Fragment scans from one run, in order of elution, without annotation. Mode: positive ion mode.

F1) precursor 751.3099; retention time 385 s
# m/z|Intensität
93.8930|47
113.0605|67
141.8434|49
221.8463|47
233.0702|57
252.1775|40
292.1537|57
293.0446|49
313.1212|46
314.1632|53
315.2106|42
332.3137|57
333.1622|95
335.2162|79
337.1025|918
337.1479|114
338.1076|157
338.1809|84
342.1553|48
436.8139|44
437.0549|44
437.1916|999
438.1992|342
439.2117|46
513.1003|42

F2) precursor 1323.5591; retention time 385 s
# m/z|Intensität
73.9547|71
121.0799|126
277.0538|128
284.0157|73
345.6574|75
405.6607|111
437.1946|462
437.2535|115
438.1935|176
459.0857|86
481.5099|111
489.1502|92
490.1364|103
490.2208|75
494.8089|122
495.0433|85
495.1508|999
495.2620|137
496.0522|152
496.0921|71
496.1537|533
497.1479|338
498.1563|161
499.1252|90
499.1629|88
499.2718|85
508.1501|90
728.3026|103
817.0483|90
874.1057|79
883.3336|88
905.3365|79
906.3665|79
910.3624|71
913.2776|111
1318.2914|160

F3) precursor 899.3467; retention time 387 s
# m/z|Intensität
119.0868|51
129.0509|40
135.0792|49
242.1089|49
363.0795|49
408.1871|50
415.2105|70
416.2130|64
419.7055|53
430.1134|40
435.1703|45
436.1910|41
437.1925|999
438.1967|465
438.2425|66
438.2911|41
439.1986|109
464.1599|63
471.1637|80
476.2073|46
484.2587|45
485.1448|68
489.1357|55
501.1925|47
507.1585|40
508.1415|48
542.3235|41

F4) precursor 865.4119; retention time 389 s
# m/z|Intensität
135.0815|96
164.9302|91
176.0668|70
216.2651|88
218.9306|111
312.9348|108
331.1153|96
333.3219|78
347.9119|81
360.8896|70
389.8743|75
395.0687|75
401.3999|88
406.9069|67
409.0068|67
430.2329|85
436.1038|72
437.1889|244
438.1857|69
438.2162|84
445.6957|69
450.3662|84
451.1571|105
451.2080|999
451.2718|76
451.4595|79
452.2156|340
453.1676|536
453.2120|169
454.1687|203
455.2053|93
571.0631|93
647.1492|94
700.0319|85
715.0381|67
743.0875|69

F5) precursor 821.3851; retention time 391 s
# m/z|Intensität
119.0910|103
120.0844|128
129.1412|152
185.1654|147
217.1371|142
256.8233|98
282.0959|128
284.8974|145
344.8374|120
361.1275|91
373.0214|91
386.2128|103
404.0487|118
405.1643|209
405.2404|86
405.2844|103
406.1886|83
407.1817|999
407.2339|150
408.1888|98
409.0911|113
409.1836|81
409.2479|147
410.1935|81
411.0435|83
427.1377|86
437.1932|292
439.1894|86
521.0604|106
562.3745|120
565.1498|120
583.6298|93
644.9511|88
667.1653|106
721.5004|128
744.2094|83

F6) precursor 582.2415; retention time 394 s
# m/z|Intensität
119.0845|101
120.1280|73
168.0337|69
182.9969|71
192.1384|108
213.0090|93
240.1363|66
303.1201|68
337.1142|79
340.0514|86
346.9076|118
350.7652|74
359.1167|79
360.0176|44
384.9909|47
392.1894|85
436.0205|61
437.1913|999
437.2501|68
438.1967|328
439.1945|101
440.9616|46
470.2567|42
547.7391|64

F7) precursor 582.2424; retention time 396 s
# m/z|Intensität
133.0858|114
136.0142|118
154.0168|82
164.0481|82
166.1938|92
167.0791|77
168.0389|75
169.0609|80
187.1400|123
268.1042|95
275.1677|112
285.1358|84
303.1155|95
304.1219|109
337.1143|101
338.3199|69
347.8006|122
353.2119|80
383.0628|103
396.9160|77
397.2488|114
399.9555|77
407.1515|71
418.9687|88
422.7654|84
437.1929|999
438.1932|546
438.2318|144
439.2044|82
440.1941|88
441.8305|88
447.8764|67
465.2096|82
523.1500|79
525.2162|79
562.9641|90

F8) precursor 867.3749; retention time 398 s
# m/z|Intensität
49.9360|47
263.9248|41
274.0706|41
300.9546|41
303.1138|43
351.1189|50
377.2449|46
437.1923|295
438.1927|116
438.2690|41
439.2003|67
445.1374|42
453.1671|999
453.2359|50
453.9505|54
454.1699|338
455.1641|148
519.3056|41
727.2623|40
738.2829|45
757.0460|48
799.1909|46
822.2155|42

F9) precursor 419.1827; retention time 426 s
# m/z|Intensität
108.9432|94
120.0867|105
125.0626|145
133.0721|203
135.0053|98
136.0884|152
140.8674|110
146.9825|241
189.1168|156
194.7902|161
211.1333|148
215.0829|125
244.9350|54
260.8917|63
261.1293|150
278.9864|143
280.1929|134
285.0956|87
287.1232|107
290.1729|74
304.1429|139
333.8994|127
337.1036|76
341.2642|121
349.1664|83
357.9539|125
361.2448|83
393.0406|134
413.2270|143
419.1814|999

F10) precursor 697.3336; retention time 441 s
# m/z|Intensität
150.0998|55
168.0390|45
175.0317|45
245.9004|48
249.1499|48
298.9683|45
301.1344|106
327.1304|45
337.0983|48
417.3793|46
419.1835|999
420.1873|253
421.1885|146
423.7961|46
694.4734|93

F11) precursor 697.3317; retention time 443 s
# m/z|Intensität
133.0468|97
176.0220|72
177.1208|70
200.1028|70
228.0926|74
239.1794|100
247.1301|90
301.1407|999
301.1927|93
302.0282|75
302.1434|256
302.8510|90
303.1624|80
306.9922|83
315.0695|70
315.1781|78
319.1555|110
320.9825|93
334.0300|98
342.1685|75
349.1774|75
359.0241|78
380.8677|75
419.1803|806
420.1854|421
421.1290|81
421.1893|133
422.3465|78
429.0751|78
434.4283|72
451.8059|87
520.7792|90
632.9821|80
633.2471|80
693.4730|74
695.4854|113

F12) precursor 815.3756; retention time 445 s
# m/z|Intensität
165.0911|52
168.0415|68
168.0672|74
177.0652|60
184.0678|67
207.9966|66
246.0281|63
274.7359|93
281.9558|78
301.1375|57
310.3309|68
321.1677|77
324.2603|55
358.0591|58
369.2302|57
397.1894|53
405.4806|60
419.1800|999
419.3390|61
420.1861|303
420.2783|52
421.1922|103
421.3156|62
422.2015|84
423.1497|73
423.2969|60
437.1942|148
476.7974|70
519.7681|60
530.8301|55
546.9952|58
548.2932|58
603.1831|71
633.5723|65
681.2047|61
754.9858|57

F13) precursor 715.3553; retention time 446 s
# m/z|Intensität
119.1040|68
140.0663|55
181.0526|59
198.8618|57
199.9875|64
209.8038|60
263.1343|61
264.9723|49
294.2880|47
306.7589|76
315.6696|49
317.2078|49
318.6753|74
319.1642|999
320.1667|351
320.2244|60
321.1700|58
326.8823|54
337.1107|58
372.9025|57
375.1631|49
386.0762|48
401.2327|50
403.2301|57
411.0476|56
416.1820|62
419.1810|299
420.1815|95
420.2595|61
422.1893|55
424.6804|71
425.2459|64
433.9395|57
436.9220|48
485.3212|55
518.1333|51

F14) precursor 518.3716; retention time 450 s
# m/z|Intensität
135.0005|102
167.0816|144
175.0344|114
185.1329|91
188.0901|93
220.9322|108
250.9193|89
252.2278|97
268.0519|91
288.2153|99
293.0751|83
306.8422|99
309.1342|89
316.8714|97
328.0188|125
337.1032|78
337.1908|119
339.1172|102
341.1924|78
341.2658|85
345.2323|121
346.9779|95
349.1772|85
371.1577|83
376.2648|108
385.0845|78
393.0953|127
395.0882|116
432.1893|104
436.9175|85
463.1364|74
499.1471|112
509.3649|93
512.2223|80
515.1734|76
518.3718|999

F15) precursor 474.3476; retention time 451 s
# m/z|Intensität
135.0781|105
140.0687|148
153.0636|197
156.9865|130
256.9062|138
266.9045|103
293.0855|151
305.1534|170
314.9178|105
319.1617|111
329.2407|148
337.2568|130
345.8497|86
355.1911|100
366.8277|81
370.0214|95
373.3134|89
434.1549|146
440.0565|135
468.1685|65
468.8958|103
471.3008|200
472.2679|130
474.3472|999

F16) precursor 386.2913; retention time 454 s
# m/z|Intensität
105.0692|326
107.0818|408
110.0686|415
119.0873|312
133.0616|394
135.0793|598
205.1624|251
217.1256|245
242.1670|333
249.0998|285
249.1437|217
277.1301|292
305.1874|170
324.3255|551
325.2421|312
364.2397|381
368.3983|272
384.2000|258
386.2935|999

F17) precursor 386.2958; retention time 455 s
# m/z|Intensität
106.0721|320
119.0865|536
129.0894|258
134.0232|339
135.0793|258
152.9678|177
168.0571|153
169.1050|320
191.9679|277
211.0583|234
216.9235|225
257.1103|263
265.0664|115
286.0767|129
300.2036|263
312.1830|258
324.3239|196
325.3461|244
326.0169|163
327.1809|320
355.9597|196
377.3274|105
386.2939|999

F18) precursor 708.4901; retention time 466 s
# m/z|Intensität
87.0477|522
104.1420|331
133.0904|463
136.0049|595
177.1076|426
192.0752|301
203.1032|411
216.8707|316
290.0442|286
298.0272|419
306.9469|316
312.0282|301
316.1961|360
321.2462|382
344.9039|382
352.9393|360
376.0453|301
383.1718|426
395.1714|316
412.1083|426
415.1891|323
424.1194|522
428.8775|338
455.9903|448
524.9520|294
561.9269|477
566.1097|389
566.5686|309
579.9954|455
580.9293|404
582.3004|301
592.2531|323
643.8815|345
650.9780|294
662.6752|331
708.4921|999

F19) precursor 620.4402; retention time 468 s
# m/z|Intensität
118.9956|181
140.0639|206
174.9922|185
185.2114|156
195.9738|192
206.8913|146
210.0543|185
285.9352|160
287.0859|156
289.9831|156
294.9362|196
295.1343|149
307.1558|185
316.9954|181
321.2674|149
331.9477|160
338.0639|242
353.9445|160
359.1469|206
393.9763|235
414.9783|160
415.9594|156
418.1999|178
437.2221|210
438.9686|196
455.1203|203
472.0820|153
476.9839|366
477.9857|285
490.2911|164
497.1375|149
540.0037|455
558.0411|192
558.6471|178
564.2948|181
620.4411|999

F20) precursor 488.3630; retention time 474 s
# m/z|Intensität
119.0846|146
120.0584|67
123.1139|81
133.0675|74
135.0007|64
136.9246|53
140.0687|60
140.8367|61
213.0238|55
270.9109|49
280.9489|49
285.0118|54
301.9731|48
305.1520|78
306.1605|132
337.1000|47
345.2476|77
361.1769|59
374.9939|64
383.1953|47
399.7451|58
402.9590|71
413.7769|73
421.4384|48
433.1947|47
437.3213|49
447.1534|54
454.3196|56
455.1504|67
458.6815|52
461.3196|51
476.7847|48
482.3220|71
485.3522|51
485.5843|52
488.3631|999

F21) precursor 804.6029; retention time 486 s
# m/z|Intensität
89.0614|114
103.9271|70
120.9923|63
133.0852|236
135.0016|83
158.9653|81
164.9301|84
176.0957|84
177.1116|146
178.1142|66
183.1502|71
184.0727|999
190.1158|86
203.9964|77
232.0999|77
252.9134|83
283.1620|83
326.9756|64
327.1949|66
339.1100|87
352.2784|71
381.2983|66
388.1176|73
396.0965|66
429.2643|63
486.3638|93
503.3217|66
565.4333|76
591.3569|119
594.3735|109
595.8478|83
599.9697|79
602.8118|73
605.5481|71
610.6806|76
707.8955|70

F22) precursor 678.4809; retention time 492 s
# m/z|Intensität
135.0017|309
222.8898|275
223.9684|270
245.9783|174
266.1646|304
270.9762|178
273.1764|208
275.0161|217
293.9200|236
295.1447|251
324.6722|169
326.9974|285
337.1009|265
338.8760|193
338.9638|304
349.0290|241
380.8756|169
391.2573|232
398.2321|203
425.9966|304
463.1283|217
500.1474|232
522.2498|275
527.0677|294
528.0996|193
529.5396|198
531.0411|183
537.2940|236
561.0792|246
573.7552|260
611.3937|203
645.3049|280
668.3318|178
676.5698|208
676.7451|222
678.4821|999

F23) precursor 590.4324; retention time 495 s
# m/z|Intensität
134.0184|156
135.0098|215
156.8047|257
176.0641|729
184.8896|291
197.1331|312
199.0945|190
237.8315|169
241.1509|181
252.8439|181
280.1161|169
302.0108|190
312.9909|190
316.0793|274
337.2931|177
352.7598|143
361.1652|304
370.7595|160
370.8361|257
373.2364|139
374.3317|198
391.1744|190
393.2057|169
397.2763|173
413.8047|202
417.2125|257
457.1156|169
459.2815|177
478.0090|194
504.6606|143
531.1002|135
537.9388|156
571.4240|177
583.5480|139
588.4130|177
590.4335|999

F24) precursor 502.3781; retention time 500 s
# m/z|Intensität
133.0720|70
142.9940|57
175.0106|95
183.1315|83
185.1330|122
227.0460|80
253.1032|95
258.9301|91
262.8860|87
272.7624|111
274.3241|96
301.0857|73
305.1585|134
314.1209|83
316.9600|52
320.8436|77
343.2261|64
357.1681|96
360.8895|65
376.8706|72
395.8513|56
398.3549|88
403.3098|93
405.2083|70
415.9913|96
425.6723|64
427.6638|64
431.7681|91
436.0580|69
441.0828|103
449.0508|75
480.8775|82
486.9691|73
493.7260|69
500.1814|67
502.3767|999

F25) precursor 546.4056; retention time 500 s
# m/z|Intensität
104.0061|125
115.0369|117
134.9359|113
156.0166|83
164.9327|172
176.0272|104
184.8896|91
185.0897|132
186.9088|87
232.0637|100
233.0337|100
242.9385|83
252.9957|87
254.1447|115
254.8202|74
276.0587|106
282.7507|134
289.0766|102
289.9628|117
292.0755|117
293.2147|79
309.8968|87
344.1179|83
349.1810|85
356.7775|132
361.0066|98
364.3266|89
405.1963|121
406.2013|74
408.2874|81
414.9783|106
417.3060|91
496.8848|87
508.1276|100
543.1523|108
546.4036|999

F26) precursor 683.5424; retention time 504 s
# m/z|Intensität
80.9562|107
99.9652|76
137.0083|81
139.1127|76
175.9007|115
198.8815|74
227.2348|96
244.8416|109
249.8877|85
254.8234|91
259.1638|130
281.8423|89
287.1972|87
296.8992|80
320.9042|81
346.8041|104
348.9583|102
351.1266|80
353.0587|111
353.2044|81
353.2645|999
353.3358|117
354.2678|344
355.2689|113
356.9353|80
361.9137|83
362.9355|89
367.8945|98
393.8527|126
425.0615|92
475.1017|78
489.2706|124
495.2645|74
510.0743|74
622.0120|85
665.4004|80

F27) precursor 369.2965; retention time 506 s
# m/z|Intensität
126.0359|66
134.0876|85
159.1183|73
189.1359|90
203.1740|66
213.1203|75
224.0874|52
241.0985|66
266.1353|98
270.2665|78
282.9615|86
303.2386|96
328.0982|61
367.4105|121
369.2962|999

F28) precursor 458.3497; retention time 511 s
# m/z|Intensität
135.0053|294
198.8619|253
208.8835|260
231.1230|451
247.0552|301
305.9347|328
313.2128|226
329.1650|417
401.2368|287
403.2063|274
414.8450|205
436.1994|315
456.2579|321
458.3492|999

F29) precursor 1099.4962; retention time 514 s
# m/z|Intensität
569.2302|999
570.2315|358
571.2346|164
572.2325|41

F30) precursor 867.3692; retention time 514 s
# m/z|Intensität
120.0932|100
132.9850|72
134.0162|57
164.0558|58
190.0255|59
224.0964|71
226.9533|59
241.9729|64
268.9740|67
274.0313|72
336.1078|62
337.1113|126
338.1189|82
339.1688|108
365.1051|71
425.1395|61
431.9997|65
432.1360|68
445.7798|73
453.5359|74
463.2267|64
485.4615|58
553.2560|999
553.3336|150
554.2573|529
554.5613|93
555.2657|160
584.3987|91
602.4659|66
603.5251|77
605.5388|82
606.5812|62
680.8678|62
691.3058|94
695.2017|71
729.8815|60

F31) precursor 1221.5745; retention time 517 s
# m/z|Intensität
104.1075|84
192.0447|89
321.1355|85
363.2876|77
372.7334|69
399.2956|90
443.0554|66
470.8905|81
529.9554|82
553.2473|76
554.2671|71
586.7890|68
605.5480|84
668.5214|63
669.3542|79
670.2751|64
670.3936|81
671.3203|95
673.7588|64
675.9535|61
691.3120|999
691.4221|64
691.7774|72
692.3147|549
693.3235|132
694.4150|85
710.6537|71
720.2192|58
725.5532|58
745.2779|66
799.2752|61
810.2944|60
915.8080|63
945.5655|81
1151.5867|69
1199.0374|60

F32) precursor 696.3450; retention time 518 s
# m/z|Intensität
148.0870|66
165.0757|90
165.1108|71
166.0972|85
239.0285|86
325.2846|84
348.8615|94
384.1448|84
393.0810|136
393.1622|75
411.0893|67
446.8081|81
470.1460|70
476.7493|68
524.4371|70
525.1857|250
525.2264|126
526.1802|90
527.1903|70
553.2521|427
554.2589|203
580.5189|68
581.2421|951
582.2399|380
583.2437|115
599.4973|79
610.1058|67
636.2967|97
637.2047|76
637.3032|822
638.3070|579
644.0827|72
658.0107|107
659.2843|999
660.2951|102
675.2971|66

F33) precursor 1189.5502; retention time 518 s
# m/z|Intensität
119.0829|88
397.1942|58
439.1475|47
531.2695|71
532.2795|87
553.2543|999
554.0424|53
554.2569|365
555.2663|202
556.2563|51
659.2844|87
717.2509|58
755.4660|49

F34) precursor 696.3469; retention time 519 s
# m/z|Intensität
125.0781|69
147.1143|85
184.8924|75
227.0521|70
230.0272|67
239.0503|76
240.0502|69
251.9408|75
270.8387|110
277.2657|90
294.1721|70
302.9548|76
337.0284|72
348.2865|95
393.0877|104
508.3473|69
525.1810|107
553.2497|260
554.2748|70
575.3323|84
577.1552|76
581.2418|999
581.3129|106
582.2421|427
583.3419|74
610.8431|71
637.3035|473
637.3718|77
638.3110|302
639.3075|116
659.2883|698
659.3838|85
660.2816|107
677.2932|94
692.3149|80
693.3198|89

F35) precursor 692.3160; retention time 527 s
# m/z|Intensität
137.0571|259
147.0057|187
151.9833|231
184.0283|199
216.9262|251
218.9188|283
236.9276|143
331.0284|223
351.9315|223
354.8950|187
365.8953|203
366.8389|255
416.7904|159
422.8878|151
429.1243|239
449.8641|203
452.8500|191
509.0869|175
509.7150|207
515.1645|195
520.2620|151
541.1203|203
553.2501|239
553.3223|263
555.2496|179
615.2676|175
622.9690|155
639.8974|275
644.8400|243
653.7905|207
671.3398|199
682.8087|179
683.2762|239
688.5189|199
690.0010|167
692.3181|999

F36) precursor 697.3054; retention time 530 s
# m/z|Intensität
106.9541|107
109.1091|101
158.9702|82
164.0887|107
167.0430|191
177.0069|120
232.8906|86
233.0275|107
238.0246|81
275.9396|82
297.0907|94
310.8351|79
318.9838|86
327.1479|92
346.9852|84
354.8760|88
367.0938|96
375.9177|101
378.0367|84
379.9213|103
397.0146|131
397.1889|99
419.1816|144
430.9296|114
435.2569|126
446.9131|86
473.0410|88
520.2435|120
523.2657|82
525.0334|82
545.8980|86
553.2541|999
554.2532|189
555.2660|107
557.2051|99
592.0251|97

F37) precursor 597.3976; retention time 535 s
# m/z|Intensität
85.0654|139
106.9604|113
125.0914|129
132.9941|109
152.9849|82
163.0262|100
175.1475|86
189.0758|121
203.1392|131
213.1456|113
216.1015|145
219.1072|80
219.1752|999
219.2102|82
220.1782|201
221.1891|129
221.8967|82
231.1471|123
262.1389|86
287.1063|86
304.7880|82
308.1706|141
320.1248|102
337.1116|90
338.3346|109
339.1615|90
352.0473|141
352.2711|92
353.9820|137
358.1494|97
384.1881|94
429.1411|94
441.2959|92
501.2727|80
528.3279|80
536.2405|113

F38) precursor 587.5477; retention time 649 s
# m/z|Intensität
82.9485|86
90.9731|113
119.9824|86
120.9883|84
123.0811|90
132.9869|117
133.0884|99
135.0050|210
147.0158|104
148.0153|84
149.0134|102
158.9615|97
185.0388|91
190.0204|84
195.0098|86
197.0834|93
216.9227|127
226.9529|170
233.0253|93
237.1093|99
246.7776|106
254.8252|144
282.2737|91
295.9040|206
314.8162|97
324.9021|111
327.1095|90
338.1013|100
340.9621|120
349.9216|91
356.8798|102
369.1051|156
380.0428|93
443.3078|95
475.9959|95
587.5477|999

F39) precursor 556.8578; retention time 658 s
# m/z|Intensität
89.0587|491
107.9641|525
135.0085|491
147.0108|999
150.9259|390
162.9985|508
168.9552|474
176.0712|779
183.0995|356
184.0125|457
184.8872|525
189.1716|440
217.0203|364
223.1780|652
223.2196|618
226.9490|406
230.2868|390
233.0250|483
235.0229|356
253.8727|533
255.1507|483
260.0225|491
261.0846|533
272.8581|390
282.3201|474
285.0355|390
294.9333|491
304.0010|406
335.1285|398
336.1884|500
355.1990|356
365.1245|398
382.0015|466
433.1122|610
442.2323|550
549.5747|372

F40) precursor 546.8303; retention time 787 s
# m/z|Intensität
90.9768|590
104.0043|695
115.0712|504
135.0078|333
148.9356|352
158.9631|999
170.9636|390
184.8872|361
190.0257|447
192.0369|428
195.9685|599
200.8462|619
200.9081|580
206.8909|809
216.9220|723
217.9261|390
226.9533|885
228.9584|352
233.1130|466
242.8491|390
271.1009|504
275.0098|352
278.8737|419
289.9565|419
298.3571|400
300.0420|609
367.2243|638
368.2268|666
368.8985|419
375.4024|419
378.4358|428
385.9752|485
389.2039|438
491.9175|409
513.7992|476
544.2564|428

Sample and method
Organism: Homo sapiens
MS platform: maXis
Preparation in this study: Sputum thawed, extracted with ethyl acetate/methanol or ethanol, diluted in methanol with ampicillin standard; UPLC Kinetex C18 column, 0.1% formic acid water/acetonitrile gradient, Bruker maXis impact qTOF.
Method: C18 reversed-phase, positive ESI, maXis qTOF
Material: mouth rinse
Data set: Cross Sectional CF Sputum Samples
